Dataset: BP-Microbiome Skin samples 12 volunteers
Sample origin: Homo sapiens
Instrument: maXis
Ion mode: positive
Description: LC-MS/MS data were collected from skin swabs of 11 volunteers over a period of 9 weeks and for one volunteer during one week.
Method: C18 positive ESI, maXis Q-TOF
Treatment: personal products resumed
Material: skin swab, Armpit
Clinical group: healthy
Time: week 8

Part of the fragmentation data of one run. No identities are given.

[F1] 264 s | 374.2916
[374.289, 100], [330.931, 53], [355.240, 51], [123.115, 47], [357.233, 46], [173.132, 44], [234.149, 44], [274.222, 43], [169.083, 42], [113.106, 40], [293.246, 40], [195.170, 39], [206.088, 38], [313.206, 37], [338.200, 36], [372.178, 35], [142.091, 35], [109.110, 34]

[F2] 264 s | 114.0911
[114.091, 100], [95.637, 19]

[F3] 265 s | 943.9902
[943.990, 100], [491.160, 23], [177.049, 23], [349.193, 23], [518.330, 22], [938.256, 22], [610.929, 21], [183.101, 20], [274.084, 20], [328.138, 19], [811.261, 19], [295.148, 18], [551.189, 18], [386.132, 18], [626.181, 17], [600.391, 17], [256.085, 16], [281.116, 16]

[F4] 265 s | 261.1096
[261.112, 100], [227.166, 42], [113.057, 40], [109.068, 36], [160.054, 34], [217.984, 34], [203.069, 33], [210.172, 33], [198.116, 24], [225.157, 22], [136.080, 21], [243.159, 20], [237.106, 18], [232.976, 9]

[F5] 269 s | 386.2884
[386.288, 100], [384.267, 23], [340.131, 22], [85.027, 20], [171.098, 19], [142.129, 19], [322.106, 19], [317.209, 18], [123.119, 17], [331.235, 17], [137.098, 17], [163.147, 17], [109.099, 16], [207.063, 16], [346.819, 16], [243.199, 15], [309.184, 14], [107.086, 14]

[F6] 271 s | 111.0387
[99.016, 100], [88.030, 78], [96.013, 77], [108.018, 68], [91.024, 60], [79.020, 57]

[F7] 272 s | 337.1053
[229.141, 100], [337.100, 64], [320.132, 60], [261.120, 58], [109.068, 57], [111.121, 53], [101.987, 44], [171.124, 41], [335.212, 38], [252.933, 38], [252.048, 37], [226.181, 24], [211.136, 16], [106.965, 12], [334.739, 8], [108.894, 5], [273.232, 5]

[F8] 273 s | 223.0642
[223.061, 100], [207.030, 62], [180.109, 51], [123.122, 40], [200.970, 39], [140.984, 36], [209.020, 36], [169.984, 33], [189.045, 32], [191.051, 32], [207.068, 29], [199.934, 28], [152.942, 28], [148.118, 27], [159.966, 24], [195.117, 23], [138.122, 21], [207.186, 8]

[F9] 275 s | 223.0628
[209.013, 100], [196.060, 97], [169.976, 86], [207.028, 84], [192.996, 81], [109.062, 75], [182.953, 64], [179.962, 61], [190.999, 59], [223.062, 56], [178.119, 39], [98.980, 9]

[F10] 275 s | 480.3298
[480.331, 100], [145.100, 53], [167.076, 45], [156.093, 43], [434.997, 40], [250.174, 40], [279.232, 40], [89.059, 39], [211.905, 39], [381.160, 36], [383.255, 36], [140.069, 35], [83.052, 34], [241.160, 34], [346.771, 34], [124.085, 31], [310.983, 30], [231.180, 29]

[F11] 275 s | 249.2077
[140.068, 100], [190.124, 69], [231.011, 68], [124.087, 58], [232.133, 56], [231.168, 53], [207.985, 44], [226.869, 30], [200.102, 8]

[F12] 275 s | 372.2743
[372.271, 100], [129.059, 38], [125.035, 36], [317.272, 34], [235.886, 33], [361.892, 32], [204.934, 29], [145.049, 28], [191.076, 25], [109.102, 23], [155.069, 23], [355.225, 23], [220.929, 21], [229.144, 20], [279.189, 20], [187.883, 20], [216.885, 17], [339.242, 17]
